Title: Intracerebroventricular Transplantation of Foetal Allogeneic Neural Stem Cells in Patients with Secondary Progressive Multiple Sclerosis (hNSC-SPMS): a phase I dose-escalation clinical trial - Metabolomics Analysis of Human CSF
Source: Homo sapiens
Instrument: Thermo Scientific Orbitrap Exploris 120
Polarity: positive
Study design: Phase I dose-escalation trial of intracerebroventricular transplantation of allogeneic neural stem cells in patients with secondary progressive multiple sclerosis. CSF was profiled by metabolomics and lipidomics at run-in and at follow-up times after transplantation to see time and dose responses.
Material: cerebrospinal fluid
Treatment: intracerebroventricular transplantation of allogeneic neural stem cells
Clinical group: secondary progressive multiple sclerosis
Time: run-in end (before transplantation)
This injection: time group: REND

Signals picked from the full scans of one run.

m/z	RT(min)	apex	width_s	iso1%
190.0714	3.87	1.1e5	8	-
173.0301	3.88	4.6e5	12	-
132.0037	3.88	2.6e5	6	-
125.9643	3.88	2.3e5	6	-
318.8866	3.88	3.5e5	4	-
193.9891	3.88	2.5e5	5	-
102.0552	3.88	1.1e5	2	-
83.0376	3.88	9.9e4	2	-
554.1762	3.89	6.7e5	40	-
114.5188	3.89	1.8e5	4	-
165.9941	3.89	1.3e5	6	-
767.0922	3.89	1.1e5	2	-
174.9534	3.89	4.6e5	4	-
953.9784	3.89	2.1e5	3	-
890.5806	3.89	2.0e5	4	-
786.0420	3.89	1.9e5	2	-
327.2532	3.89	1.6e5	9	-
174.9567	3.89	1.1e5	3	-
334.0468	3.89	9.1e4	2	-
955.1915	3.90	3.6e5	2	-
955.2632	3.90	3.4e5	1	-
891.5122	3.90	3.3e5	4	115
891.6464	3.90	2.9e5	2	-
955.3348	3.90	2.7e5	1	-
955.4775	3.90	2.3e5	3	-
131.9299	3.90	1.8e5	3	-
98.0162	3.90	1.7e5	4	-
199.0294	3.90	1.4e5	12	-
203.0855	3.90	1.3e5	3	-
891.3805	3.90	2.7e5	5	-
891.4456	3.90	2.5e5	3	-
890.5129	3.90	1.9e5	2	-
835.1071	3.90	1.9e5	3	-
213.9829	3.90	1.5e5	4	-
669.1751	3.90	9.4e4	9	-
835.9818	3.91	3.1e5	3	-
955.0490	3.91	2.4e5	5	-
241.8840	3.91	8.7e4	2	-
954.0491	3.91	2.2e5	3	-
903.0675	3.91	1.3e5	4	-
156.9906	3.92	7.0e5	8	-
955.4062	3.92	2.8e5	3	-
282.9104	3.92	2.8e5	5	-
786.7476	3.92	2.5e5	2	-
954.1214	3.92	2.3e5	4	-
836.0446	3.92	2.2e5	3	-
836.1060	3.92	2.2e5	3	-
890.8481	3.92	1.2e5	3	-
836.2317	3.92	1.6e5	2	-
785.8070	3.92	1.3e5	2	-
131.0351	3.92	1.2e5	2	-
296.5379	3.92	1.1e5	2	-
110.5416	3.92	1.0e5	12	-
707.1690	3.92	8.3e4	2	-
890.6469	3.92	2.7e5	5	-
786.8067	3.92	2.4e5	4	-
785.9829	3.92	1.3e5	3	-
555.1764	3.93	2.8e5	43	-
890.4462	3.93	1.3e5	6	-
785.9239	3.93	1.1e5	2	-
835.7932	3.93	3.1e5	1	-
891.7144	3.93	2.4e5	5	-
891.8463	3.93	1.4e5	5	-
94.5469	3.93	7.9e4	6	-
835.6684	3.94	1.8e5	2	-
892.0458	3.94	1.3e5	2	-
891.7804	3.94	1.3e5	4	-
835.7311	3.94	1.3e5	5	-
838.8490	3.94	1.1e5	2	-
610.1845	3.94	8.2e4	12	-
955.1207	3.95	2.9e5	5	-
538.1501	3.95	8.8e4	19	-
112.5198	3.95	3.3e5	3	-
954.7568	3.95	7.6e4	1	-
193.9773	3.95	7.6e4	5	-
125.5356	3.95	6.3e4	2	-
890.3118	3.96	1.5e5	4	90
954.9044	3.96	1.0e5	2	-
834.7919	3.96	1.0e5	3	-
448.1167	3.96	9.9e4	29	-
333.0475	3.96	8.4e4	4	-
169.9603	3.96	6.3e4	1	-
703.2146	3.96	6.2e4	2	-
148.9770	3.96	6.2e4	2	-
836.1681	3.96	2.2e5	5	-
94.5460	3.96	1.4e5	6	-
78.9990	3.96	7.5e4	6	-
954.9758	3.97	1.9e5	4	-
575.1056	3.97	1.1e5	11	-
120.0255	3.97	7.3e4	4	-
129.9790	3.97	6.8e4	2	-
456.1680	3.97	6.2e4	6	-
140.0683	3.97	1.9e5	19	-
953.8344	3.97	1.1e5	2	137
649.1248	3.97	7.9e4	5	-
890.3796	3.97	1.9e5	2	-
562.1294	3.97	6.9e4	8	-
357.0670	3.97	4.6e4	2	-
143.9968	3.98	5.9e4	8	-
145.0353	3.98	3.0e5	25	-
83.0375	3.98	9.9e4	8	-
92.5036	3.98	6.0e4	6	-
117.0248	3.99	6.3e4	3	-
241.8839	3.99	5.3e4	4	-
103.0087	3.99	6.6e4	11	-
836.2310	3.99	6.5e4	2	-
221.0346	3.99	5.3e4	11	-
118.0500	3.99	5.2e4	2	-
102.0096	4.00	1.4e5	14	-
411.0938	4.00	8.3e4	10	-
596.1560	4.00	8.1e4	2	-
631.1926	4.00	7.5e4	13	-
891.9144	4.00	7.3e4	3	-
834.9812	4.00	1.0e5	3	-
110.0087	4.00	8.1e4	8	-
171.9591	4.00	4.8e4	7	-
270.2145	4.01	5.4e4	2	-
112.5197	4.01	2.4e5	2	-
836.0435	4.01	1.4e5	1	-
890.5807	4.01	6.6e4	2	-
129.9790	4.01	5.2e4	8	-
114.0216	4.02	4.7e4	3	-
93.0042	4.02	1.7e5	21	-
835.6674	4.02	7.1e4	2	135
155.9746	4.02	5.5e4	8	-
90.0551	4.03	4.9e4	4	-
304.8924	4.03	4.8e4	3	-
115.9642	4.03	3.4e5	13	-
742.1988	4.03	5.2e4	3	-
891.5136	4.04	9.0e4	4	-
101.0116	4.04	7.3e4	3	-
98.0162	4.04	5.7e4	4	-
373.1046	4.05	7.2e4	10	-
142.9619	4.05	6.6e4	2	-
903.0677	4.06	4.9e4	3	-
147.9705	4.07	5.2e4	14	-
191.0012	4.08	4.9e4	5	-
430.0887	4.10	5.0e4	5	-
173.9886	4.10	7.7e4	14	-
197.9925	4.12	5.2e4	11	-
201.9835	4.13	4.8e4	15	-
98.0163	4.13	5.3e4	3	-
199.9879	4.16	6.8e5	31	7
169.9976	4.17	6.0e4	17	-
227.9828	4.17	8.5e4	26	-
112.5197	4.19	1.0e5	2	-
276.8966	4.19	6.0e4	21	-
112.5197	4.25	1.1e5	4	-
116.9621	4.26	5.9e4	22	-
112.5198	4.28	9.5e4	8	-
112.5196	4.40	7.9e4	3	-
102.5094	4.49	5.1e4	8	-
112.5198	4.51	6.5e4	9	-
110.5219	4.62	1.2e5	3	-
112.5196	4.63	5.1e4	1	-
110.5218	4.68	1.0e5	2	-
110.5218	4.70	8.9e4	2	-
99.0139	4.71	3.3e5	5	-
99.0138	4.77	2.6e5	1	-
110.5219	4.78	9.9e4	4	-
187.9592	4.78	4.7e4	3	-
99.0138	4.82	2.9e5	3	-
99.0138	4.83	2.4e5	1	-
99.0138	4.86	2.6e5	1	-
99.0138	4.89	2.8e5	3	-
110.5218	4.89	7.3e4	2	-
99.0138	4.94	2.5e5	2	-
110.5219	4.94	8.0e4	3	-
110.5218	4.96	6.9e4	2	-
